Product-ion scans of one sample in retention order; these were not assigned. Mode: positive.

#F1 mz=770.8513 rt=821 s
msms = [(90.9772, 59), (158.9642, 60), (178.1867, 4), (226.9517, 100), (226.9771, 6), (343.8402, 4), (362.9270, 13), (371.1610, 7), (557.9836, 4), (647.2239, 4)]

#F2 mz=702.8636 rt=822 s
msms = [(90.9771, 62), (129.9872, 2), (156.1747, 21), (157.1778, 4), (158.9642, 58), (218.2358, 8), (218.2617, 6), (226.9515, 100), (254.1684, 3), (294.9376, 3), (303.3335, 4), (362.9259, 7), (371.1628, 5)]

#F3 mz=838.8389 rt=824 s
msms = [(90.9771, 46), (129.9874, 5), (156.1750, 4), (158.9643, 50), (226.9516, 100), (294.9387, 7), (303.3228, 9), (362.9275, 16), (371.1606, 5), (430.9144, 5), (713.6245, 5)]

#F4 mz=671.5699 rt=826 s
msms = [(128.9904, 3), (206.1137, 3), (274.8598, 3), (303.3406, 3), (387.0517, 3), (390.2975, 21), (456.0501, 3), (472.3765, 12), (671.5698, 100)]

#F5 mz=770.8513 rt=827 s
msms = [(90.9772, 66), (158.9642, 62), (217.8355, 27), (226.9274, 6), (226.9514, 100), (226.9768, 6), (303.3168, 5), (362.9245, 10), (371.1606, 12), (392.6712, 4), (447.2143, 5), (517.9364, 4)]

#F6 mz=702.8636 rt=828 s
msms = [(90.9771, 68), (129.9872, 4), (156.1747, 38), (157.1781, 10), (158.9641, 62), (218.2558, 15), (226.9515, 100), (275.1412, 3), (294.9396, 4), (303.3365, 4), (362.9257, 5), (371.1626, 6)]

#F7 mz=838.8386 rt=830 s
msms = [(74.0972, 4), (88.0655, 4), (90.9771, 50), (158.9641, 47), (198.8455, 4), (218.0810, 23), (226.9513, 100), (362.9269, 20), (503.7271, 4), (549.4926, 5), (715.2822, 4)]

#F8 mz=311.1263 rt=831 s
msms = [(99.9412, 4), (142.9387, 100), (178.9290, 4), (184.8882, 5), (269.9959, 4), (311.1263, 50)]

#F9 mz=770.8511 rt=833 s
msms = [(90.9772, 54), (158.9641, 58), (159.8116, 3), (217.8283, 22), (226.9514, 100), (283.6900, 3), (303.3303, 3), (311.3806, 3), (362.9261, 10), (371.1612, 9)]

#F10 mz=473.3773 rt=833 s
msms = [(57.0704, 7), (70.9831, 5), (74.0971, 100), (80.9485, 7), (81.0426, 6), (168.9550, 5), (303.3370, 7), (357.1437, 9), (394.1765, 6)]

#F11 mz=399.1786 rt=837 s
msms = [(76.9994, 1), (80.9484, 22), (86.9978, 1), (90.9772, 17), (118.0972, 1), (142.9386, 28), (204.9571, 2), (216.9238, 1), (303.3365, 1), (319.2215, 4), (324.2976, 1), (357.1463, 1), (358.1505, 7), (399.1790, 100)]

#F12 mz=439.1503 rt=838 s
msms = [(80.9484, 11), (82.9456, 3), (90.9772, 13), (371.1077, 3), (371.1625, 100), (412.1863, 4)]

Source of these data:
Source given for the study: environmental samples
Mass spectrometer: Q Exactive
Study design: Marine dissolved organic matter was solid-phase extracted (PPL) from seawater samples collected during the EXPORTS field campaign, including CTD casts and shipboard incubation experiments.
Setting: shipboard incubation experiment
Method: LC-MS/MS positive mode, Q Exactive
Material: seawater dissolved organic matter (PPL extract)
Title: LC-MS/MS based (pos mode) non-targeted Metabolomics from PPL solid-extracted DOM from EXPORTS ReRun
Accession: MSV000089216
